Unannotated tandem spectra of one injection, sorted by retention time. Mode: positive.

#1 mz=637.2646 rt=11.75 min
dominant (> 50 %):
581.2035
major (20–50 %):
337.0025 / 525.1444 / 637.2660 / 393.0604 / 582.2086
minor (5–20 %):
469.0884 / 583.2119 / 526.1461 / 147.1073

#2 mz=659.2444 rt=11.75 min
dominant (> 50 %):
659.2442
minor (5–20 %):
127.9842 / 616.1348 / 639.2693 / 336.1501 / 163.0232 / 339.0096 / 498.2561 / 583.2272 / 530.6597

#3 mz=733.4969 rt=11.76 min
dominant (> 50 %):
184.0600 / 733.4979
minor (5–20 %):
186.0655
trace (≤ 5 %):
185.0639 / 145.1013 / 124.9900 / 421.7453 / 186.1116 / 689.2647 / 104.1020

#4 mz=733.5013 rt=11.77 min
dominant (> 50 %):
184.0622 / 733.5016
minor (5–20 %):
185.0660
trace (≤ 5 %):
186.0940 / 124.9895 / 364.2047 / 475.2434 / 347.1488 / 179.1344 / 589.5275

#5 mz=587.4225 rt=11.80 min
dominant (> 50 %):
587.4225
minor (5–20 %):
242.9460 / 299.1229 / 136.0584 / 209.1484 / 159.0709 / 240.1078 / 375.2162 / 299.9445 / 185.0644

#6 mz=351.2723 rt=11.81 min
dominant (> 50 %):
351.2737
major (20–50 %):
333.2639 / 107.0768 / 121.0963
minor (5–20 %):
230.1298 / 305.2735 / 333.3340 / 209.1484 / 210.8595 / 123.0937

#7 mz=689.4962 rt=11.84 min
dominant (> 50 %):
689.4945
minor (5–20 %):
497.2519 / 237.1171 / 294.8476 / 555.2939 / 262.9551
trace (≤ 5 %):
130.0610 / 485.2594 / 141.0142 / 539.2280

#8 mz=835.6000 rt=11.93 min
dominant (> 50 %):
835.6024
major (20–50 %):
184.0700
minor (5–20 %):
226.1077 / 497.2585 / 368.6919 / 524.2044 / 511.1990 / 130.0953 / 503.3218 / 229.1097

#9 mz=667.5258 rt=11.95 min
dominant (> 50 %):
622.0214
minor (5–20 %):
540.0032 / 623.0262 / 477.9836 / 230.9397 / 624.0293 / 170.1976 / 231.0271 / 632.1324
trace (≤ 5 %):
438.2504

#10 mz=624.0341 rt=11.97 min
dominant (> 50 %):
622.0292
minor (5–20 %):
540.0056 / 477.9869
trace (≤ 5 %):
393.9713 / 558.0147 / 475.9921 / 624.0349 / 413.9756 / 541.0048 / 455.9819

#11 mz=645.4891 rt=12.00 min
dominant (> 50 %):
645.4891
minor (5–20 %):
475.2803
trace (≤ 5 %):
123.1144 / 111.1229 / 262.1803 / 153.1027 / 643.4794 / 213.9278 / 303.2715 / 638.0701

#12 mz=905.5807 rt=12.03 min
dominant (> 50 %):
169.0238 / 341.3018
major (20–50 %):
435.2829
minor (5–20 %):
342.3065 / 187.0338 / 436.2881 / 170.0276 / 120.0813 / 113.0002 / 267.2629

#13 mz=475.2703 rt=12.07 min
dominant (> 50 %):
475.2705
major (20–50 %):
341.2974 / 134.9784
minor (5–20 %):
209.0141 / 342.2998 / 381.2879 / 473.2536 / 285.2716 / 339.2838 / 363.1619

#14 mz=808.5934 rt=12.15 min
dominant (> 50 %):
146.9828 / 808.5965 / 184.0750
major (20–50 %):
625.5246 / 749.5181 / 626.5252 / 603.5408
minor (5–20 %):
751.5261 / 750.5233 / 604.5499

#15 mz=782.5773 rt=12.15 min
dominant (> 50 %):
184.0751
major (20–50 %):
146.9830
minor (5–20 %):
599.5070 / 782.5762 / 723.5020 / 577.5266 / 724.5034 / 600.5079 / 578.5329 / 780.5646

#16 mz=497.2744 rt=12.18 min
dominant (> 50 %):
497.2743 / 156.9666
major (20–50 %):
465.2461 / 341.3133 / 169.0300 / 113.0015
minor (5–20 %):
124.9398 / 342.3174 / 339.2927 / 495.2551

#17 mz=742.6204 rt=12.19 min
dominant (> 50 %):
184.0756
major (20–50 %):
169.2015 / 605.5682
minor (5–20 %):
488.2027 / 381.2995 / 128.1550 / 201.1311 / 518.9794 / 131.1063 / 450.2360

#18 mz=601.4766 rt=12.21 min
dominant (> 50 %):
601.4774
minor (5–20 %):
341.3092
trace (≤ 5 %):
184.0776 / 342.3186 / 478.1829 / 320.2869 / 170.0326 / 261.0356 / 156.9651 / 104.1070

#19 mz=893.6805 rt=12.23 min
dominant (> 50 %):
893.6813
minor (5–20 %):
195.0999 / 341.3064 / 166.0932 / 206.1018 / 226.1648 / 183.1199 / 592.1965 / 488.9567 / 498.3597

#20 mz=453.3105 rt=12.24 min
dominant (> 50 %):
341.3134 / 169.0301 / 113.0027
major (20–50 %):
342.3182
minor (5–20 %):
339.2996 / 187.0412 / 285.2835 / 267.2729 / 151.1514 / 170.0346

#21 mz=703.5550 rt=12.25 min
dominant (> 50 %):
703.5578
minor (5–20 %):
338.1976 / 142.0072 / 184.0759 / 671.5203 / 339.2152 / 279.1844 / 336.1916 / 497.2788 / 375.2802

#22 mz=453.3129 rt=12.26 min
dominant (> 50 %):
169.0310 / 341.3152
major (20–50 %):
113.0030
minor (5–20 %):
342.3170 / 339.3012 / 187.0438 / 170.0339 / 343.3211
trace (≤ 5 %):
285.2874 / 97.1038

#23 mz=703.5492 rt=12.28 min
dominant (> 50 %):
703.5484
minor (5–20 %):
184.8929 / 336.2031 / 184.0786 / 364.2804 / 338.1984
trace (≤ 5 %):
339.2949 / 152.0064 / 264.2732 / 177.1612

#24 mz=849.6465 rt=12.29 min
dominant (> 50 %):
849.6464
minor (5–20 %):
184.0809 / 661.6198 / 408.2238 / 521.7766 / 124.0410 / 107.0830 / 169.0281 / 390.2325 / 167.0851

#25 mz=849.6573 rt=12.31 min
dominant (> 50 %):
849.6606
minor (5–20 %):
184.0760 / 662.6537 / 661.6259 / 425.2729 / 512.6609 / 616.4036 / 371.2410 / 204.0915 / 216.1076

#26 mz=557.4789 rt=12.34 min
dominant (> 50 %):
557.4754
minor (5–20 %):
95.0912 / 186.9393 / 262.9496 / 111.0512 / 341.3206 / 369.3713 / 189.0035 / 243.9765 / 342.3424

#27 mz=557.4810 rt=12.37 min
dominant (> 50 %):
557.4838
minor (5–20 %):
497.2951 / 341.0512 / 95.0899 / 183.9177 / 206.9658 / 339.3279 / 280.2803 / 272.0842 / 169.0388

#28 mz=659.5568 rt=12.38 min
dominant (> 50 %):
659.5532
minor (5–20 %):
138.0668 / 127.0660 / 207.1832 / 103.0807 / 263.2480 / 520.4163 / 267.2789 / 370.2033 / 642.1740

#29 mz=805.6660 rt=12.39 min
dominant (> 50 %):
805.6682
major (20–50 %):
184.0871 / 749.5681 / 146.9927
minor (5–20 %):
625.5643 / 385.3111 / 526.3990 / 507.2427 / 242.1369 / 347.9115

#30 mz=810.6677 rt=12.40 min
dominant (> 50 %):
184.0875
minor (5–20 %):
146.9922 / 808.6509 / 749.5618 / 625.5613 / 627.5797 / 603.5795 / 629.6061 / 806.6683 / 750.5719

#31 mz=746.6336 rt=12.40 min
dominant (> 50 %):
184.0874
major (20–50 %):
605.5987
minor (5–20 %):
606.5969 / 603.5807 / 265.2753 / 185.0914 / 125.0077 / 340.3308 / 607.6024 / 141.1080

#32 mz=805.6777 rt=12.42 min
dominant (> 50 %):
805.6783
major (20–50 %):
749.5713
minor (5–20 %):
625.5722 / 184.0919 / 476.3353 / 603.5892 / 626.5751 / 146.9940 / 477.2959 / 509.2588

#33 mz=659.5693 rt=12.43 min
dominant (> 50 %):
659.5678
minor (5–20 %):
335.1103 / 183.0269 / 136.0761 / 258.1300 / 177.1290 / 381.0631 / 113.9871 / 144.0724 / 193.1351

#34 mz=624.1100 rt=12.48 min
dominant (> 50 %):
622.1038
minor (5–20 %):
540.0701 / 478.0439
trace (≤ 5 %):
476.0505 / 558.0835 / 394.0149 / 624.1082 / 456.0392 / 416.0223 / 331.9934

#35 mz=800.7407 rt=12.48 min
dominant (> 50 %):
184.0951
major (20–50 %):
497.3171 / 257.2811
minor (5–20 %):
475.3423 / 135.0009 / 185.1019 / 155.1003 / 800.7369 / 173.1136 / 244.2462

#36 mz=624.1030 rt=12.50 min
dominant (> 50 %):
622.0992
minor (5–20 %):
540.0677 / 478.0413 / 558.0814
trace (≤ 5 %):
394.0144 / 624.1021 / 456.0384 / 476.0445 / 414.0248 / 541.0654

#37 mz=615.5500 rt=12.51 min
dominant (> 50 %):
615.5493
minor (5–20 %):
515.7064 / 403.3708 / 187.0349 / 553.7773 / 270.1724 / 184.9102 / 295.1597 / 499.3958 / 522.2458

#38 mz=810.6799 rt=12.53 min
dominant (> 50 %):
184.0907
major (20–50 %):
146.9953 / 625.5789
minor (5–20 %):
808.6622 / 603.5908 / 750.5922 / 749.5906 / 628.5977 / 626.5807 / 208.0167

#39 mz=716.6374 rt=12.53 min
dominant (> 50 %):
264.2931
major (20–50 %):
518.5418
minor (5–20 %):
536.5532 / 265.2968 / 282.3049 / 252.2933 / 519.5475 / 506.5454 / 698.6272 / 537.5560

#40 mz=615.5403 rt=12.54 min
dominant (> 50 %):
615.5393
minor (5–20 %):
442.2988 / 339.2180 / 358.4225 / 456.4790 / 500.3488 / 557.2175 / 242.9784 / 495.4207 / 95.1133

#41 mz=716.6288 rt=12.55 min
dominant (> 50 %):
264.2898
major (20–50 %):
252.2887 / 518.5389
minor (5–20 %):
265.2940 / 282.3029 / 536.5490 / 184.0876 / 506.5370 / 519.5411 / 699.6155

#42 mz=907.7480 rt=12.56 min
dominant (> 50 %):
907.7435
major (20–50 %):
306.0085 / 169.0390 / 307.0060 / 341.3349
minor (5–20 %):
185.1833 / 497.3053 / 342.3321 / 304.0097 / 605.8340

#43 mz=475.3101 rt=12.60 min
dominant (> 50 %):
475.3093
major (20–50 %):
341.3255 / 134.9912 / 307.1278 / 381.3195
minor (5–20 %):
363.1938 / 251.0604 / 342.3279 / 364.1957 / 123.1248

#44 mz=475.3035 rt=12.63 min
dominant (> 50 %):
475.3026 / 341.3213
major (20–50 %):
307.1226 / 134.9876 / 209.0275 / 381.3166
minor (5–20 %):
473.2800 / 251.0600 / 457.2852 / 109.1073

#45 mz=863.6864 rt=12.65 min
dominant (> 50 %):
863.6874
minor (5–20 %):
204.0901 / 381.0500 / 159.0960 / 603.5627 / 158.9743 / 808.6251 / 497.3264 / 303.3044 / 326.0742

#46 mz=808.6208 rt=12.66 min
dominant (> 50 %):
184.0816
major (20–50 %):
146.9888 / 749.5456 / 808.6220 / 603.5588 / 750.5423
minor (5–20 %):
626.5429 / 625.5504 / 806.6403 / 604.5716

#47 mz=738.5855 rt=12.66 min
dominant (> 50 %):
738.5851 / 184.0820
major (20–50 %):
185.0829
minor (5–20 %):
484.3490 / 125.0085 / 334.9607 / 134.9316 / 597.9891 / 126.0627 / 141.0304

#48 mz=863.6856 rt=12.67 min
dominant (> 50 %):
863.6840
major (20–50 %):
184.0842
minor (5–20 %):
504.3635 / 427.2813 / 178.9884 / 204.1003 / 351.3426 / 147.1073 / 266.9207 / 255.8941

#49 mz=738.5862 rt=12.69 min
dominant (> 50 %):
738.5863
major (20–50 %):
184.0820
minor (5–20 %):
185.0850 / 264.2748 / 140.8373 / 576.5308 / 272.8258 / 329.3318 / 327.1924 / 484.3768

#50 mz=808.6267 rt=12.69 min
dominant (> 50 %):
184.0822
major (20–50 %):
146.9884 / 625.5479 / 808.6223 / 749.5490
minor (5–20 %):
603.5615 / 626.5482 / 208.0139 / 750.5532 / 751.5612

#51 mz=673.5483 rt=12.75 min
dominant (> 50 %):
673.5470
minor (5–20 %):
366.1360 / 423.4408 / 344.1744 / 552.2288 / 564.2571 / 614.6514 / 303.2364 / 489.0819 / 252.2831

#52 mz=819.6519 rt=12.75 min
dominant (> 50 %):
819.6519 / 184.0798
major (20–50 %):
204.0928 / 138.0605 / 168.0714 / 300.3011 / 633.6046
minor (5–20 %):
816.6713 / 164.0446 / 185.0841

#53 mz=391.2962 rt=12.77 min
dominant (> 50 %):
149.0283
major (20–50 %):
150.0331
minor (5–20 %):
121.0302 / 345.3050 / 135.0913 / 184.8917 / 120.1613 / 171.0001 / 316.8492 / 206.1658

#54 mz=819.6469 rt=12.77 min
dominant (> 50 %):
819.6504 / 184.0774
major (20–50 %):
204.0946
minor (5–20 %):
638.6133 / 657.6541 / 633.6040 / 121.1111 / 639.6378 / 630.5985 / 635.6100

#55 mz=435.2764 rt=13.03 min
dominant (> 50 %):
169.0222 / 112.9967
minor (5–20 %):
149.0139 / 170.0293 / 184.8860 / 124.9960 / 76.9555 / 241.2172 / 311.1497 / 139.0163

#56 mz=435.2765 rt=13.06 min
dominant (> 50 %):
169.0211 / 112.9968
minor (5–20 %):
170.0245 / 193.0849 / 149.0186 / 158.9601 / 113.0229 / 139.0056 / 111.1101 / 293.9804

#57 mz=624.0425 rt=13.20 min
dominant (> 50 %):
622.0374
minor (5–20 %):
540.0132 / 477.9939 / 558.0211
trace (≤ 5 %):
393.9738 / 624.0406 / 413.9825 / 475.9998 / 455.9965 / 331.9596

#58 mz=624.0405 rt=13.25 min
dominant (> 50 %):
622.0357
minor (5–20 %):
540.0102 / 477.9933 / 558.0207
trace (≤ 5 %):
475.9966 / 331.9543 / 393.9738 / 624.0402 / 541.0156 / 455.9897

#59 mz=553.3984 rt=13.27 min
dominant (> 50 %):
313.1879 / 553.3978
major (20–50 %):
282.2823
minor (5–20 %):
314.1879 / 300.2965 / 263.1985 / 236.2352 / 538.5278 / 186.9305 / 347.8046

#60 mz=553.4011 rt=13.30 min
dominant (> 50 %):
313.1887 / 553.4034
major (20–50 %):
300.2971 / 314.1882
minor (5–20 %):
538.5193 / 236.2379 / 264.2762 / 184.8878 / 282.2783 / 233.2069

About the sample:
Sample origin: Homo sapiens
Acquired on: maXis
Run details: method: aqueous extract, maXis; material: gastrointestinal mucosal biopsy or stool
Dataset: Human dataset
Accession: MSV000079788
